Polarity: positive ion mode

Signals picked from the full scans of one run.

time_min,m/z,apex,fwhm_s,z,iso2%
15.05,521.476,8.4e1,18,-,-
15.05,554.548,8.0e1,7,-,-
15.05,571.461,6.1e1,11,-,-
15.05,443.326,4.4e1,8,-,-
15.06,536.501,1.3e2,23,-,-
15.06,614.490,1.3e2,4,-,-
15.06,490.428,1.3e2,13,-,-
15.06,620.589,9.4e1,12,-,-
15.06,558.480,8.4e1,5,-,-
15.06,588.530,7.9e1,11,-,-
15.06,514.416,6.3e1,3,-,-
15.06,422.357,6.3e1,3,-,-
15.06,100.013,6.2e1,12,-,-
15.06,436.378,6.2e1,42,-,-
15.06,716.525,5.2e1,5,-,-
15.06,591.554,4.5e1,3,-,-
15.06,113.964,3.3e1,4,-,-
15.07,512.498,9.0e1,5,-,-
15.07,453.407,7.6e1,13,-,-
15.07,445.319,6.4e1,6,-,-
15.07,624.619,5.5e1,4,-,-
15.07,596.599,5.4e1,6,1,-
15.07,630.585,5.1e1,3,-,-
15.07,541.532,3.4e1,8,-,-
15.07,611.612,3.2e1,11,-,-
15.08,544.468,7.9e1,13,-,-
15.08,529.425,7.1e1,8,-,-
15.08,610.596,6.9e1,5,-,-
15.08,543.451,5.6e1,9,-,-
15.08,650.626,5.2e1,4,-,-
15.08,427.379,5.0e1,5,-,-
15.08,471.461,4.8e1,4,-,-
15.08,499.490,4.4e1,13,-,-
15.08,447.358,3.9e1,9,-,-
15.09,570.452,1.3e2,13,-,-
15.09,484.476,9.4e1,15,-,-
15.09,488.403,7.6e1,12,-,-
15.09,474.391,5.7e1,7,-,-
15.09,291.247,3.9e1,3,-,-
15.09,357.251,3.8e1,5,-,-
15.09,526.517,7.1e1,14,-,-
15.09,245.883,6.4e1,5,-,-
15.09,557.462,5.1e1,6,-,-
15.09,626.543,4.6e1,6,-,-
15.09,149.953,3.8e1,8,-,-
15.10,424.362,9.6e1,10,-,-
15.10,604.554,8.7e1,3,-,-
15.10,636.614,7.4e1,7,-,-
15.10,423.347,6.4e1,4,-,-
15.10,145.956,6.1e1,15,-,-
15.10,554.425,6.0e1,9,-,-
15.10,380.325,5.7e1,18,-,-
15.10,601.503,5.3e1,7,-,-
15.10,485.474,4.6e1,4,-,-
15.10,603.541,4.5e1,5,-,-
15.10,114.015,3.6e1,12,-,-
15.10,643.234,3.3e1,6,-,-
15.11,623.261,1.2e2,10,-,-
15.11,440.352,1.1e2,6,-,-
15.11,410.344,9.9e1,4,-,-
15.11,442.430,6.8e1,13,-,-
15.11,428.411,5.8e1,13,-,-
15.11,437.368,5.2e1,7,-,-
15.11,447.353,5.2e1,6,-,-
15.11,652.631,3.8e1,5,-,-
15.12,524.496,1.4e2,14,-,-
15.12,450.394,8.7e1,42,-,-
15.12,424.368,8.6e1,6,-,-
15.12,716.533,5.1e1,4,-,-
15.12,419.322,3.5e1,4,-,-
15.12,635.599,3.3e1,5,-,-
15.12,613.530,3.2e1,7,-,-
15.13,566.546,1.2e2,11,-,-
15.13,616.556,8.5e1,4,-,-
15.13,512.402,7.9e1,8,-,-
15.13,141.960,6.2e1,4,-,-
15.13,662.635,5.5e1,3,-,-
15.13,607.590,5.4e1,4,-,-
15.13,527.415,5.4e1,5,-,-
15.13,435.354,5.0e1,15,-,-
15.13,383.202,3.5e1,4,-,-
15.13,457.455,3.4e1,5,-,-
15.13,511.382,3.3e1,5,-,-
15.14,465.400,8.1e1,4,-,-
15.14,469.444,8.0e1,9,-,-
15.14,436.370,6.0e1,4,-,-
15.14,577.534,5.7e1,8,-,-
15.14,638.630,5.2e1,12,-,-
15.14,790.551,4.2e1,5,-,-
15.14,273.166,3.4e1,5,-,-
15.15,479.422,7.1e1,6,-,-
15.15,593.551,5.9e1,4,-,-
15.15,656.577,4.9e1,5,-,-
15.15,515.431,4.6e1,4,-,-
15.15,760.561,4.4e1,5,-,-
15.15,433.341,4.1e1,2,-,-
15.15,619.415,3.6e1,8,-,-
15.15,661.622,3.5e1,3,-,-
15.15,597.490,3.4e1,4,-,-
15.15,284.908,9.7e1,26,-,-
15.15,602.547,8.9e1,4,-,-
15.15,498.387,8.6e1,15,-,-
15.15,540.532,8.0e1,16,-,-
15.15,511.491,7.1e1,11,-,-
15.15,517.442,6.4e1,4,-,-
15.15,245.877,6.1e1,5,-,-
15.15,605.562,5.4e1,9,-,-
15.15,674.637,4.6e1,16,-,-
15.15,443.320,4.4e1,5,-,-
15.15,678.659,3.4e1,8,-,-
15.16,512.505,1.0e2,14,-,-
15.16,556.448,1.0e2,5,-,-
15.16,529.416,7.5e1,4,-,-
15.16,540.425,6.9e1,5,-,-
15.16,531.452,6.7e1,9,-,-
15.16,554.439,6.3e1,6,-,-
15.16,621.588,5.3e1,5,-,-
15.16,409.345,4.4e1,9,-,-
15.16,666.550,3.9e1,5,-,-
15.17,513.398,4.4e1,4,-,-
15.17,659.493,4.4e1,5,-,-
15.17,241.884,4.2e1,17,-,-
15.17,761.547,3.3e1,5,-,-
15.18,245.881,6.5e1,4,-,-
15.18,394.334,5.3e1,8,-,-
15.18,500.399,5.1e1,10,-,-
15.18,449.373,5.0e1,19,-,-
15.18,660.478,4.8e1,7,-,-
15.18,647.608,4.3e1,7,-,-
15.18,601.537,4.2e1,3,-,-
15.18,499.384,4.0e1,3,-,-
15.18,804.579,3.6e1,10,-,-
15.18,575.405,3.5e1,4,-,-
15.19,396.333,8.2e1,14,-,-
15.19,547.481,7.6e1,7,-,-
15.19,642.539,7.4e1,3,-,-
15.19,335.275,6.9e1,3,-,-
15.19,445.312,6.9e1,8,-,-
15.19,545.477,5.6e1,4,-,-
15.19,449.367,5.2e1,6,-,-
15.19,446.353,4.7e1,4,-,-
15.19,587.519,4.3e1,3,-,-
15.20,644.589,7.0e1,16,-,-
15.20,474.390,5.4e1,9,-,-
15.20,460.378,5.3e1,8,-,-
15.20,494.802,4.7e1,3,-,-
15.20,690.651,4.5e1,6,-,-
15.20,668.593,4.3e1,8,-,-
15.20,569.458,3.8e1,11,-,-
15.20,622.609,8.6e1,10,-,-
15.20,539.513,7.1e1,6,-,-
15.20,561.500,6.7e1,9,-,-
15.20,141.956,5.8e1,4,-,-
15.20,591.552,5.8e1,3,-,-
15.20,357.246,4.3e1,3,-,-
15.20,686.508,4.0e1,8,-,-
15.20,102.507,3.2e1,27,-,-
15.21,467.424,1.1e2,12,-,-
15.21,582.575,7.5e1,3,-,-
15.21,453.411,6.8e1,4,-,-
15.21,503.423,6.2e1,5,-,-
15.21,650.629,6.1e1,5,1,-
15.21,543.442,5.6e1,5,-,-
15.21,453.776,5.5e1,16,-,-
15.21,475.394,5.2e1,8,-,-
15.21,499.496,4.6e1,9,-,-
15.21,256.911,4.4e1,5,-,-
15.21,291.250,4.3e1,7,-,-
15.21,420.346,3.8e1,9,-,-
15.21,686.645,3.2e1,5,-,-
15.22,554.443,7.4e1,3,-,-
15.22,626.554,7.3e1,6,-,-
15.22,142.991,7.0e1,17,-,-
15.22,110.019,6.6e1,45,-,-
15.22,101.010,5.2e1,47,-,-
15.22,659.498,4.2e1,3,-,-
15.23,505.449,9.1e1,3,-,-
15.23,145.957,8.6e1,44,-,-
15.23,401.282,6.2e1,11,-,-
15.23,638.615,6.1e1,6,-,-
15.23,619.586,6.1e1,11,-,-
15.23,439.390,4.8e1,9,-,-
15.23,676.646,4.6e1,6,-,-
15.23,601.523,4.5e1,5,-,-
15.23,156.993,4.4e1,14,-,-
15.23,114.017,4.0e1,8,-,-
15.23,657.588,3.3e1,3,-,-
15.24,456.443,1.0e2,45,-,-
15.24,568.555,1.0e2,2,-,-
15.24,479.430,9.2e1,28,-,-
15.24,603.555,6.0e1,11,-,-
15.24,616.444,4.3e1,7,-,-
15.24,113.967,3.6e1,21,-,-
15.24,458.349,3.3e1,8,-,-
15.25,476.410,1.1e2,46,-,-
15.25,512.402,8.5e1,8,-,-
15.25,593.556,7.2e1,3,-,-
15.25,383.211,6.0e1,10,-,-
15.25,463.394,5.9e1,16,-,-
15.25,569.566,4.6e1,7,-,-
15.25,392.301,3.6e1,5,-,-
15.25,584.482,1.2e2,9,-,-
15.25,113.017,1.2e2,54,-,-
15.25,628.524,1.1e2,8,-,-
15.25,497.473,1.1e2,15,-,-
15.25,622.599,9.3e1,2,-,-
15.25,636.623,8.0e1,6,-,-
15.25,469.448,7.9e1,4,-,-
15.25,746.542,6.8e1,13,-,-
15.25,527.423,5.6e1,7,-,-
15.25,678.649,5.3e1,5,-,-
15.25,428.410,4.4e1,6,-,-
15.25,444.343,4.1e1,8,-,-
15.25,457.338,4.0e1,4,-,-
15.25,412.383,3.9e1,6,-,-
15.25,419.319,3.6e1,8,-,-
15.25,183.966,3.5e1,6,-,-
15.26,579.549,7.7e1,13,-,-
15.26,115.966,7.6e1,40,-,-
15.26,605.566,7.2e1,6,-,-
15.26,664.639,6.0e1,4,-,-
15.26,716.534,5.6e1,7,-,-
15.26,441.340,5.3e1,5,-,-
15.26,541.543,5.1e1,3,-,-
15.26,435.362,4.8e1,12,-,-
15.26,313.901,4.3e1,13,-,-
15.26,117.961,3.6e1,21,-,-
15.26,398.357,3.3e1,7,-,-
15.26,282.220,3.3e1,5,-,-
15.27,112.518,1.3e2,52,-,-
15.27,284.911,1.0e2,3,-,-
15.27,610.598,8.8e1,3,-,-
15.27,396.328,8.7e1,8,-,-
15.27,579.540,8.5e1,14,-,-
15.27,631.582,5.5e1,15,-,-
15.27,494.796,5.2e1,5,-,-
15.27,669.266,5.1e1,8,-,-
15.27,541.436,4.8e1,5,-,-
15.27,158.965,4.6e1,5,-,-
15.27,459.347,4.5e1,6,-,-
15.27,486.490,4.2e1,13,-,-
15.27,583.573,3.9e1,3,-,-
15.27,644.460,3.3e1,3,-,-
15.28,424.358,9.6e1,5,-,-
15.28,668.587,4.9e1,4,-,-
15.28,286.909,4.8e1,3,-,-
15.28,514.519,4.4e1,10,-,-
15.28,114.016,4.0e1,5,-,-
15.28,700.640,3.8e1,6,-,-
15.28,744.548,3.5e1,5,-,-
15.29,488.408,8.9e1,18,-,-
15.29,577.525,8.2e1,9,-,-
15.29,141.959,7.1e1,12,-,-
15.29,519.126,6.4e1,7,3,-
15.29,165.991,6.4e1,27,-,-
15.29,499.494,5.6e1,3,-,-
15.29,414.392,3.9e1,7,-,-
15.29,270.278,3.6e1,6,-,-
15.29,415.286,3.3e1,3,-,-
15.30,554.162,1.3e2,8,-,-
15.30,223.987,1.3e2,109,-,-
15.30,571.462,9.0e1,4,-,-
15.30,463.385,7.0e1,9,-,-
15.30,633.585,6.1e1,19,-,-
15.30,672.506,5.6e1,16,-,-
15.30,460.370,5.2e1,8,-,-
15.30,441.412,3.9e1,5,-,-
15.30,610.502,3.7e1,4,-,-
15.30,521.135,3.5e1,5,-,-
15.30,663.440,3.4e1,12,-,-
15.31,372.095,1.1e2,4,-,-
15.31,662.633,7.5e1,4,-,-
15.31,514.424,7.1e1,27,-,-
15.31,380.319,5.9e1,11,-,-
15.31,649.615,5.5e1,6,-,-
15.31,640.559,5.4e1,3,-,-
15.31,661.621,5.2e1,9,-,-
15.31,656.592,5.1e1,3,1,-
15.31,597.585,4.9e1,5,-,-
15.31,489.326,4.3e1,5,-,-
15.31,338.336,3.8e1,5,-,-
15.31,313.905,3.6e1,9,-,-
15.31,285.908,3.3e1,7,-,-
15.31,452.407,1.4e2,5,-,-
15.31,490.427,1.3e2,25,-,-
15.31,614.468,1.1e2,9,-,-
15.31,282.277,7.2e1,14,-,-
15.31,760.551,5.4e1,12,-,-
15.31,515.413,5.4e1,8,-,-
15.31,635.611,4.9e1,4,-,-
15.31,446.355,4.8e1,6,-,-
15.31,647.608,4.3e1,6,-,-
15.31,393.306,3.4e1,7,-,-
15.31,244.885,3.4e1,3,-,-
15.31,666.666,3.2e1,8,-,-
15.32,593.260,1.3e2,10,-,-
15.32,568.181,1.0e2,6,-,-
15.32,465.407,9.2e1,13,-,-
15.32,557.466,7.5e1,8,-,-
15.32,601.533,6.4e1,4,-,-
15.32,595.570,6.2e1,7,-,-
15.32,527.526,6.0e1,6,-,-
15.32,447.350,5.5e1,9,-,-
15.32,528.534,4.5e1,7,-,-
15.32,420.347,4.2e1,7,-,-
15.32,256.262,3.5e1,5,-,-
15.32,117.964,3.3e1,13,-,-
15.33,595.583,6.5e1,4,-,-
15.33,569.177,5.5e1,8,-,-
15.33,643.551,4.9e1,4,-,-
15.33,538.145,4.4e1,4,-,-
15.33,689.640,3.7e1,9,-,-
15.34,438.383,1.4e2,41,-,-
15.34,530.457,1.4e2,35,-,-
15.34,483.460,1.2e2,5,-,-
15.34,624.617,9.6e1,7,-,-
15.34,555.166,7.8e1,7,-,-
15.34,644.590,7.5e1,9,-,-
15.34,556.153,6.9e1,3,-,-
15.34,674.629,6.1e1,7,1,-
15.34,443.328,5.8e1,20,-,-
15.34,286.901,5.8e1,5,-,-
15.34,494.801,5.6e1,15,-,-
15.34,672.617,5.2e1,6,-,-
15.34,569.455,4.8e1,3,-,-
15.34,433.340,4.7e1,10,-,-
15.34,156.991,4.1e1,9,-,-
15.34,111.326,3.5e1,23,-,-
15.34,444.443,3.4e1,4,-,-
15.35,141.986,1.4e2,4,-,-
15.35,450.396,9.7e1,24,-,-
15.35,565.535,9.0e1,18,-,-
15.35,100.013,8.3e1,4,-,-
15.35,589.543,6.6e1,6,-,-
15.35,245.881,6.3e1,19,-,-
15.35,111.279,6.2e1,25,-,-
15.35,501.391,6.1e1,6,-,-
15.35,555.438,6.0e1,4,-,-
15.35,537.137,5.6e1,6,-,-
15.35,559.122,4.8e1,7,-,-
15.35,553.426,3.7e1,4,-,-
15.36,598.498,1.1e2,17,-,-
15.36,636.617,1.0e2,5,-,-
15.36,630.572,9.2e1,11,-,-
15.36,408.354,6.6e1,17,-,-
15.36,594.264,6.0e1,5,-,-
15.36,582.473,5.1e1,8,-,-
15.36,434.360,5.1e1,5,-,-
15.36,412.378,4.9e1,4,-,-
15.36,407.327,4.1e1,15,-,-
15.36,467.336,3.6e1,4,-,-
15.36,660.483,3.2e1,4,-,-
15.36,491.428,7.1e1,12,-,-
15.36,437.367,6.4e1,8,-,-
15.36,451.391,6.2e1,4,-,-
15.36,101.508,5.9e1,41,-,-
15.36,626.539,5.8e1,4,-,-
15.36,612.521,5.8e1,2,-,-
15.36,698.609,5.7e1,4,-,-
15.36,500.500,4.7e1,16,-,-
15.36,744.538,3.8e1,3,-,-
15.37,284.908,1.1e2,26,-,-
15.37,462.392,7.8e1,14,-,-
15.37,368.308,3.2e1,6,-,-
15.38,243.883,1.4e2,67,-,-
15.38,512.396,8.0e1,4,-,-
15.38,668.579,4.6e1,6,-,-
15.38,113.965,3.4e1,10,-,-
15.38,747.543,3.4e1,5,-,-
15.39,577.532,1.1e2,10,-,-
15.39,582.577,9.6e1,7,1,-
15.39,650.632,8.4e1,10,-,-
15.39,485.376,7.4e1,29,-,-
15.39,543.437,6.3e1,6,-,-
15.39,473.368,5.7e1,7,-,-
15.39,513.397,5.6e1,3,-,-
15.39,790.555,4.7e1,11,-,-
15.39,690.668,4.4e1,5,-,-
15.39,349.275,4.2e1,5,-,-
15.39,457.341,3.9e1,6,-,-
15.40,608.588,1.3e2,19,-,-
15.40,593.567,9.7e1,7,-,-
15.40,445.319,8.1e1,10,-,-
15.40,442.425,8.0e1,36,-,-
15.40,631.573,5.9e1,8,-,-
15.40,810.511,5.9e1,7,-,-
15.40,657.577,5.2e1,5,-,-
15.40,686.637,4.6e1,6,-,-
15.40,678.664,4.4e1,4,-,-
15.40,377.310,4.4e1,4,-,-
15.40,114.017,3.7e1,23,-,-
15.40,302.899,3.5e1,4,-,-
15.41,456.445,1.0e2,22,-,-
15.41,565.527,9.6e1,5,-,-
15.41,529.416,9.1e1,7,-,-
15.41,467.421,8.9e1,16,-,-
15.41,440.409,8.8e1,8,-,-
15.41,573.493,8.3e1,9,-,-
15.41,684.604,6.6e1,6,-,-
15.41,379.301,6.1e1,8,-,-
